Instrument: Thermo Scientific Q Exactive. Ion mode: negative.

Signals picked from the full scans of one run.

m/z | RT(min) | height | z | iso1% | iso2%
119.077 | 5.07 | 1.6e5 | - | - | -
100.986 | 5.07 | 7.4e4 | - | - | -
185.963 | 5.07 | 4.5e4 | - | - | -
172.142 | 5.07 | 3.3e4 | - | - | -
160.015 | 5.07 | 3.1e4 | - | - | -
162.839 | 5.07 | 2.7e4 | - | - | -
241.181 | 5.07 | 2.7e4 | - | - | -
182.930 | 5.07 | 2.7e4 | - | - | -
293.176 | 5.09 | 2.8e5 | - | - | -
269.212 | 5.09 | 7.0e4 | - | - | -
171.139 | 5.10 | 2.5e5 | - | - | -
152.035 | 5.10 | 1.1e5 | - | - | -
182.989 | 5.10 | 9.3e4 | - | - | -
235.181 | 5.10 | 8.5e4 | - | - | -
165.041 | 5.10 | 8.4e4 | - | - | -
271.228 | 5.10 | 5.1e4 | - | - | -
229.953 | 5.10 | 3.5e4 | - | - | -
305.081 | 5.10 | 3.4e4 | - | - | -
213.186 | 5.11 | 7.8e4 | - | - | -
187.861 | 5.12 | 8.3e4 | - | - | -
184.032 | 5.12 | 6.6e4 | - | - | -
210.150 | 5.12 | 3.4e4 | - | - | -
209.155 | 5.12 | 2.9e4 | - | - | -
178.087 | 5.12 | 2.7e4 | - | - | -
224.165 | 5.13 | 7.8e4 | - | - | -
267.090 | 5.13 | 5.5e4 | - | - | -
147.023 | 5.13 | 5.0e4 | - | - | -
91.030 | 5.13 | 3.1e4 | - | - | -
137.024 | 5.14 | 2.3e5 | - | - | -
253.144 | 5.14 | 8.3e4 | - | - | -
93.035 | 5.14 | 8.1e4 | - | - | -
227.165 | 5.14 | 5.1e4 | - | - | -
270.171 | 5.14 | 4.1e4 | - | - | -
256.155 | 5.14 | 3.0e4 | - | - | -
213.149 | 5.15 | 7.3e4 | - | - | -
185.118 | 5.15 | 6.5e4 | - | - | -
270.207 | 5.15 | 6.4e4 | - | - | -
163.076 | 5.15 | 4.6e4 | - | - | -
241.144 | 5.15 | 4.2e4 | - | - | -
201.113 | 5.15 | 3.1e4 | - | - | -
269.139 | 5.15 | 2.7e4 | - | - | -
83.996 | 5.15 | 2.6e4 | - | - | -
162.960 | 5.16 | 1.4e5 | - | - | -
211.097 | 5.16 | 1.2e5 | - | - | -
188.939 | 5.16 | 9.5e4 | - | - | -
165.041 | 5.16 | 6.3e4 | - | - | -
199.134 | 5.16 | 5.3e4 | - | - | -
165.056 | 5.16 | 4.1e4 | - | - | -
256.192 | 5.16 | 3.7e4 | - | - | -
305.172 | 5.17 | 5.3e4 | - | - | -
159.102 | 5.17 | 5.3e4 | - | - | -
215.092 | 5.17 | 3.6e4 | - | - | -
259.118 | 5.17 | 3.2e4 | - | - | -
159.009 | 5.17 | 2.8e4 | - | - | -
330.032 | 5.17 | 2.7e4 | - | - | -
164.035 | 5.18 | 4.7e4 | - | - | -
243.124 | 5.18 | 2.8e4 | - | - | -
91.030 | 5.18 | 2.8e4 | - | - | -
228.932 | 5.19 | 6.4e4 | - | - | -
167.071 | 5.19 | 5.5e4 | - | - | -
126.936 | 5.19 | 2.9e4 | - | - | -
166.957 | 5.19 | 2.6e4 | - | - | -
228.160 | 5.20 | 1.6e5 | - | - | -
84.028 | 5.21 | 7.7e4 | - | - | -
229.144 | 5.21 | 2.9e4 | - | - | -
118.993 | 5.22 | 1.9e5 | - | - | -
176.983 | 5.22 | 8.5e4 | - | - | -
165.040 | 5.22 | 5.7e4 | - | - | -
136.863 | 5.22 | 5.4e4 | - | - | -
199.097 | 5.22 | 4.3e4 | - | - | -
154.051 | 5.22 | 2.7e4 | - | - | -
119.077 | 5.23 | 1.8e5 | - | - | -
171.103 | 5.23 | 1.8e5 | - | - | -
141.070 | 5.23 | 1.5e5 | - | - | -
180.926 | 5.23 | 4.6e4 | - | - | -
195.811 | 5.23 | 3.9e4 | - | - | -
147.066 | 5.23 | 3.0e4 | - | - | -
197.808 | 5.24 | 4.2e4 | - | - | -
183.066 | 5.24 | 3.3e4 | - | - | -
247.937 | 5.24 | 3.0e4 | - | - | -
165.040 | 5.25 | 5.3e4 | - | - | -
139.015 | 5.25 | 4.0e4 | - | - | -
222.937 | 5.25 | 2.8e4 | - | - | -
140.963 | 5.26 | 1.5e5 | - | - | -
146.021 | 5.27 | 3.3e4 | - | - | -
156.943 | 5.28 | 3.4e4 | - | - | -
240.964 | 5.31 | 3.7e4 | - | - | -
141.071 | 5.32 | 1.5e5 | - | - | -
127.001 | 5.32 | 1.3e5 | - | - | -
106.025 | 5.32 | 8.7e4 | - | - | -
125.899 | 5.34 | 1.7e5 | - | - | -
105.955 | 5.34 | 9.5e4 | - | - | -
147.005 | 5.34 | 3.4e4 | - | - | -
118.994 | 5.35 | 2.1e5 | - | - | -
131.071 | 5.37 | 1.7e5 | - | - | -
147.023 | 5.38 | 4.9e4 | - | - | -
236.971 | 5.39 | 1.5e5 | - | - | -
246.981 | 5.39 | 1.1e5 | - | - | -
135.045 | 5.39 | 1.1e5 | - | - | -
214.145 | 5.39 | 5.8e4 | - | - | -
235.974 | 5.39 | 5.8e4 | - | - | -
273.917 | 5.39 | 4.5e4 | - | - | -
289.948 | 5.39 | 3.9e4 | - | - | -
146.909 | 5.39 | 3.1e4 | - | - | -
203.092 | 5.41 | 2.9e4 | - | - | -
85.974 | 5.42 | 3.6e4 | - | - | -
135.956 | 5.43 | 6.8e4 | - | - | -
259.970 | 5.43 | 4.5e4 | - | - | -
91.030 | 5.43 | 3.0e4 | - | - | -
189.077 | 5.43 | 2.7e4 | - | - | -
165.019 | 5.44 | 1.4e5 | - | - | -
106.986 | 5.44 | 1.3e5 | - | - | -
143.915 | 5.44 | 1.0e5 | - | - | -
314.946 | 5.45 | 2.2e5 | - | - | -
280.957 | 5.45 | 3.3e4 | - | - | -
96.962 | 5.45 | 2.9e4 | - | - | -
204.970 | 5.46 | 1.6e5 | - | - | -
135.045 | 5.46 | 1.1e5 | - | - | -
106.024 | 5.46 | 1.0e5 | - | - | -
225.994 | 5.46 | 7.6e4 | - | - | -
218.006 | 5.47 | 1.1e5 | - | - | -
114.936 | 5.47 | 6.0e4 | - | - | -
140.963 | 5.49 | 1.5e5 | - | - | -
105.954 | 5.49 | 9.6e4 | - | - | -
118.993 | 5.50 | 2.2e5 | - | - | -
146.908 | 5.50 | 6.9e4 | - | - | -
127.997 | 5.50 | 5.5e4 | - | - | -
220.996 | 5.50 | 4.4e4 | - | - | -
135.045 | 5.51 | 9.9e4 | - | - | -
178.973 | 5.52 | 4.8e4 | - | - | -
155.874 | 5.52 | 3.9e4 | - | - | -
116.935 | 5.52 | 3.3e4 | - | - | -
232.975 | 5.53 | 5.7e4 | - | - | -
85.974 | 5.53 | 4.0e4 | - | - | -
180.941 | 5.54 | 6.0e4 | - | - | -
116.007 | 5.54 | 3.1e4 | - | - | -
286.906 | 5.54 | 2.7e4 | - | - | -
80.917 | 5.54 | 2.7e4 | - | - | -
107.994 | 5.55 | 9.8e4 | - | - | -
103.004 | 5.55 | 3.3e4 | - | - | -
270.942 | 5.56 | 4.8e4 | - | - | -
242.052 | 5.56 | 4.8e4 | - | - | -
271.936 | 5.56 | 3.5e4 | - | - | -
135.045 | 5.58 | 1.1e5 | - | - | -
187.905 | 5.58 | 2.7e4 | - | - | -
299.006 | 5.60 | 8.6e4 | - | - | -
114.936 | 5.60 | 5.7e4 | - | - | -
147.023 | 5.60 | 5.0e4 | - | - | -
179.056 | 5.60 | 2.8e4 | - | - | -
119.077 | 5.61 | 2.2e5 | - | - | -
181.947 | 5.61 | 5.8e4 | - | - | -
222.915 | 5.61 | 3.6e4 | - | - | -
201.021 | 5.63 | 3.5e4 | - | - | -
283.931 | 5.66 | 2.7e4 | - | - | -
78.959 | 5.67 | 3.8e4 | - | - | -
256.995 | 5.68 | 1.2e5 | - | - | -
135.045 | 5.68 | 1.0e5 | - | - | -
235.953 | 5.68 | 7.1e4 | - | - | -
177.967 | 5.68 | 6.7e4 | - | - | -
322.967 | 5.68 | 3.6e4 | - | - | -
154.947 | 5.68 | 2.7e4 | - | - | -
118.994 | 5.69 | 1.9e5 | - | - | -
249.956 | 5.69 | 7.7e4 | - | - | -
263.012 | 5.69 | 4.3e4 | - | - | -
181.014 | 5.71 | 4.1e4 | - | - | -
338.998 | 5.71 | 3.7e4 | - | - | -
267.900 | 5.71 | 3.6e4 | - | - | -
132.982 | 5.72 | 1.3e5 | - | - | -
204.000 | 5.72 | 7.7e4 | - | - | -
219.977 | 5.72 | 6.7e4 | - | - | -
118.970 | 5.72 | 6.5e4 | - | - | -
222.952 | 5.72 | 4.5e4 | - | - | -
184.968 | 5.72 | 3.0e4 | - | - | -
243.160 | 5.73 | 4.6e4 | - | - | -
316.979 | 5.73 | 3.5e4 | - | - | -
283.028 | 5.74 | 1.1e5 | - | - | -
365.032 | 5.74 | 4.1e4 | - | - | -
381.009 | 5.74 | 3.6e4 | - | - | -
127.897 | 5.75 | 8.6e4 | - | - | -
206.974 | 5.75 | 4.2e4 | - | - | -
236.992 | 5.75 | 4.0e4 | - | - | -
286.974 | 5.77 | 3.3e4 | - | - | -
90.971 | 5.78 | 1.2e5 | - | - | -
135.045 | 5.78 | 1.0e5 | - | - | -
187.861 | 5.78 | 6.3e4 | - | - | -
160.842 | 5.78 | 5.6e4 | - | - | -
216.880 | 5.78 | 4.6e4 | - | - | -
301.981 | 5.78 | 3.7e4 | - | - | -
305.023 | 5.78 | 2.9e4 | - | - | -
135.895 | 5.78 | 2.9e4 | - | - | -
134.895 | 5.79 | 2.4e5 | - | - | -
197.808 | 5.79 | 1.6e5 | - | - | -
195.811 | 5.79 | 1.2e5 | - | - | -
136.892 | 5.79 | 7.5e4 | - | - | -
199.805 | 5.79 | 7.0e4 | - | - | -
162.839 | 5.79 | 5.0e4 | - | - | -
189.858 | 5.79 | 4.1e4 | - | - | -
180.926 | 5.79 | 3.2e4 | - | - | -
153.869 | 5.79 | 3.1e4 | - | - | -
116.973 | 5.80 | 1.7e5 | - | - | -
144.030 | 5.80 | 4.8e4 | - | - | -
313.946 | 5.80 | 4.2e4 | - | - | -
278.000 | 5.80 | 3.5e4 | - | - | -
180.958 | 5.80 | 3.2e4 | - | - | -
159.015 | 5.81 | 5.0e4 | - | - | -
286.003 | 5.81 | 4.7e4 | - | - | -
147.023 | 5.81 | 4.7e4 | - | - | -
272.935 | 5.81 | 3.9e4 | - | - | -
99.926 | 5.84 | 9.4e4 | - | - | -
158.082 | 5.84 | 8.1e4 | - | - | -
134.866 | 5.85 | 1.0e5 | - | - | -
268.904 | 5.85 | 4.2e4 | - | - | -
312.945 | 5.85 | 2.9e4 | - | - | -
220.944 | 5.86 | 8.5e4 | - | - | -
204.913 | 5.86 | 6.6e4 | - | - | -
223.919 | 5.86 | 6.2e4 | - | - | -
262.955 | 5.86 | 5.9e4 | - | - | -
94.990 | 5.86 | 4.5e4 | - | - | -
265.929 | 5.86 | 4.0e4 | - | - | -
173.045 | 5.86 | 3.6e4 | - | - | -
178.934 | 5.86 | 3.5e4 | - | - | -
244.906 | 5.86 | 3.1e4 | - | - | -
98.967 | 5.87 | 2.3e5 | - | - | -
220.887 | 5.87 | 1.1e5 | - | - | -
236.918 | 5.87 | 9.5e4 | - | - | -
106.025 | 5.87 | 9.3e4 | - | - | -
196.983 | 5.87 | 3.6e4 | - | - | -
135.921 | 5.87 | 2.9e4 | - | - | -
272.969 | 5.87 | 2.7e4 | - | - | -
157.053 | 5.88 | 1.6e5 | - | - | -
129.019 | 5.88 | 1.5e5 | - | - | -
156.927 | 5.88 | 1.5e5 | - | - | -
278.929 | 5.88 | 9.4e4 | - | - | -
132.868 | 5.89 | 2.6e5 | - | - | -
125.900 | 5.89 | 2.5e5 | - | - | -
134.865 | 5.89 | 1.6e5 | - | - | -
161.944 | 5.89 | 1.5e5 | - | - | -
94.972 | 5.89 | 1.5e5 | - | - | -
117.056 | 5.89 | 1.4e5 | - | - | -
160.949 | 5.89 | 1.2e5 | - | - | -
131.035 | 5.89 | 1.1e5 | - | - | -
144.067 | 5.89 | 1.1e5 | - | - | -
72.993 | 5.89 | 1.1e5 | - | - | -
236.861 | 5.89 | 1.0e5 | - | - | -
105.019 | 5.89 | 8.1e4 | - | - | -
133.051 | 5.89 | 8.0e4 | - | - | -
297.877 | 5.89 | 5.1e4 | - | - | -
117.955 | 5.89 | 4.0e4 | - | - | -
164.938 | 5.89 | 3.5e4 | - | - | -
116.960 | 5.89 | 3.4e4 | - | - | -
215.129 | 5.89 | 3.1e4 | - | - | -
395.854 | 5.89 | 3.1e4 | - | - | -
155.046 | 5.89 | 2.9e4 | - | - | -
118.994 | 5.90 | 2.8e5 | - | - | -
136.863 | 5.90 | 7.7e4 | - | - | -
252.892 | 5.90 | 6.4e4 | - | - | -
294.960 | 5.90 | 6.0e4 | - | - | -
116.044 | 5.90 | 5.9e4 | - | - | -
394.859 | 5.90 | 5.9e4 | - | - | -
376.906 | 5.90 | 5.0e4 | - | - | -
350.869 | 5.90 | 4.7e4 | - | - | -
392.937 | 5.90 | 4.1e4 | - | - | -
197.020 | 5.90 | 4.0e4 | - | - | -
296.882 | 5.90 | 3.8e4 | - | - | -
79.957 | 5.90 | 2.8e4 | - | - | -
492.836 | 5.91 | 6.0e4 | - | - | -
192.958 | 5.91 | 4.9e4 | - | - | -
112.015 | 5.91 | 3.1e4 | - | - | -
121.040 | 5.92 | 2.3e5 | - | - | -
124.040 | 5.92 | 8.9e4 | - | - | -
239.129 | 5.92 | 8.2e4 | - | - | -
159.998 | 5.92 | 7.4e4 | - | - | -
166.014 | 5.92 | 6.1e4 | - | - | -
123.056 | 5.92 | 5.6e4 | - | - | -
168.030 | 5.92 | 5.2e4 | - | - | -
191.056 | 5.92 | 3.9e4 | - | - | -
181.025 | 5.92 | 3.5e4 | - | - | -
454.880 | 5.92 | 2.8e4 | - | - | -
103.015 | 5.92 | 2.7e4 | - | - | -
150.002 | 5.93 | 2.5e5 | - | - | -
148.062 | 5.93 | 2.3e5 | - | - | -
235.181 | 5.93 | 1.6e5 | 1 | 9 | -
490.857 | 5.93 | 1.3e5 | - | - | -
149.945 | 5.93 | 8.5e4 | - | - | -
146.025 | 5.93 | 7.9e4 | - | - | -
337.974 | 5.93 | 6.7e4 | - | - | -
394.878 | 5.93 | 6.5e4 | - | - | -
492.855 | 5.93 | 5.8e4 | - | - | -
139.051 | 5.93 | 5.2e4 | - | - | -
194.082 | 5.93 | 4.6e4 | - | - | -
171.077 | 5.93 | 4.4e4 | - | - | -
125.036 | 5.93 | 4.3e4 | - | - | -
181.035 | 5.93 | 4.3e4 | - | - | -
508.886 | 5.93 | 4.3e4 | - | - | -
234.150 | 5.93 | 3.8e4 | - | - | -
120.067 | 5.93 | 3.5e4 | - | - | -
346.260 | 5.94 | 1.1e5 | - | - | -
352.213 | 5.94 | 5.8e4 | - | - | -
155.083 | 5.94 | 3.3e4 | - | - | -
154.015 | 5.94 | 2.9e4 | - | - | -
119.077 | 5.95 | 2.3e5 | - | - | -
162.077 | 5.95 | 1.9e5 | - | - | -
550.878 | 5.95 | 1.4e5 | - | - | -
506.887 | 5.95 | 1.1e5 | - | - | -
454.899 | 5.95 | 7.0e4 | - | - | -
417.322 | 5.95 | 5.9e4 | - | - | -
149.024 | 5.95 | 5.3e4 | - | - | -
688.791 | 5.95 | 4.6e4 | - | - | -
257.942 | 5.95 | 4.5e4 | - | - | -
221.154 | 5.95 | 3.9e4 | - | - | -
195.077 | 5.95 | 3.6e4 | - | - | -
408.911 | 5.96 | 2.8e5 | - | - | -
452.901 | 5.96 | 2.0e5 | - | - | -
392.880 | 5.96 | 1.7e5 | - | - | -
314.980 | 5.96 | 1.6e5 | - | - | -
354.924 | 5.96 | 1.5e5 | - | - | -
434.948 | 5.96 | 1.4e5 | - | - | -
646.876 | 5.96 | 1.3e5 | - | - | -
256.947 | 5.96 | 9.9e4 | - | - | -
648.855 | 5.96 | 9.4e4 | - | - | -
356.941 | 5.96 | 8.3e4 | - | - | -
410.909 | 5.96 | 8.2e4 | - | - | -
552.875 | 5.96 | 7.4e4 | - | - | -
650.853 | 5.96 | 7.2e4 | - | - | -
338.969 | 5.96 | 7.2e4 | - | - | -
532.924 | 5.96 | 7.0e4 | - | - | -
230.923 | 5.96 | 6.8e4 | - | - | -
328.900 | 5.96 | 6.7e4 | - | - | -
223.028 | 5.96 | 6.1e4 | - | - | -
139.976 | 5.96 | 5.8e4 | - | - | -
171.006 | 5.96 | 5.7e4 | - | - | -
590.832 | 5.96 | 5.7e4 | - | - | -
267.090 | 5.96 | 5.3e4 | - | - | -
595.541 | 5.96 | 5.1e4 | - | - | -
219.006 | 5.96 | 5.0e4 | - | - | -
453.896 | 5.96 | 4.4e4 | - | - | -
590.813 | 5.96 | 4.3e4 | - | - | -
154.051 | 5.96 | 4.3e4 | - | - | -
338.929 | 5.96 | 4.2e4 | - | - | -
128.072 | 5.96 | 3.9e4 | - | - | -
301.000 | 5.96 | 3.8e4 | - | - | -
882.763 | 5.96 | 3.7e4 | - | - | -
208.082 | 5.96 | 3.6e4 | - | - | -
454.918 | 5.96 | 3.5e4 | - | - | -
114.980 | 5.97 | 1.5e5 | - | - | -
137.996 | 5.97 | 1.2e5 | - | - | -
686.811 | 5.97 | 1.0e5 | - | - | -
157.930 | 5.97 | 9.7e4 | - | - | -
258.964 | 5.97 | 8.9e4 | - | - | -
212.957 | 5.97 | 7.3e4 | - | - | -
412.957 | 5.97 | 6.9e4 | - | - | -
187.001 | 5.97 | 5.8e4 | - | - | -
353.210 | 5.97 | 4.9e4 | - | - | -
188.033 | 5.97 | 3.7e4 | - | - | -
154.994 | 5.97 | 3.6e4 | - | - | -
352.732 | 5.97 | 3.6e4 | - | - | -
91.030 | 5.97 | 3.4e4 | - | - | -
299.002 | 5.98 | 1.6e5 | - | - | -
97.977 | 5.98 | 1.2e5 | - | - | -
312.932 | 5.98 | 9.6e4 | - | - | -
165.020 | 5.98 | 8.7e4 | - | - | -
156.002 | 5.98 | 5.8e4 | - | - | -
313.078 | 5.98 | 4.8e4 | - | - | -
688.808 | 5.98 | 4.3e4 | - | - | -
412.923 | 5.98 | 3.0e4 | - | - | -
239.059 | 5.99 | 1.3e5 | - | - | -
165.041 | 5.99 | 8.9e4 | - | - | -
113.061 | 5.99 | 6.7e4 | - | - | -
355.919 | 5.99 | 5.3e4 | - | - | -
784.788 | 5.99 | 5.3e4 | - | - | -
240.992 | 5.99 | 5.1e4 | - | - | -
103.957 | 5.99 | 5.0e4 | - | - | -
118.030 | 5.99 | 4.2e4 | - | - | -
311.938 | 5.99 | 4.0e4 | - | - | -
234.098 | 5.99 | 3.5e4 | - | - | -
135.045 | 5.99 | 1.5e5 | - | - | -
197.048 | 5.99 | 1.2e5 | - | - | -
159.998 | 5.99 | 1.0e5 | - | - | -
221.030 | 5.99 | 9.4e4 | - | - | -
120.017 | 5.99 | 6.1e4 | - | - | -
247.181 | 5.99 | 5.4e4 | - | - | -
161.963 | 5.99 | 5.0e4 | - | - | -
396.979 | 5.99 | 4.8e4 | - | - | -
623.573 | 5.99 | 4.5e4 | - | - | -
240.952 | 5.99 | 3.4e4 | - | - | -
121.042 | 5.99 | 3.2e4 | - | - | -
111.045 | 5.99 | 3.0e4 | - | - | -
147.946 | 6.00 | 1.7e5 | - | - | -
322.123 | 6.00 | 1.3e5 | 1 | 30 | -
108.045 | 6.00 | 1.2e5 | - | - | -
118.041 | 6.00 | 1.1e5 | - | - | -
180.037 | 6.00 | 6.9e4 | - | - | -
146.046 | 6.00 | 4.6e4 | - | - | -
97.041 | 6.00 | 4.6e4 | - | - | -
115.015 | 6.00 | 4.2e4 | - | - | -
104.035 | 6.00 | 3.6e4 | - | - | -
137.036 | 6.01 | 2.0e5 | - | - | -
130.051 | 6.01 | 1.2e5 | - | - | -
588.834 | 6.01 | 9.4e4 | - | - | -
141.030 | 6.01 | 6.9e4 | - | - | -
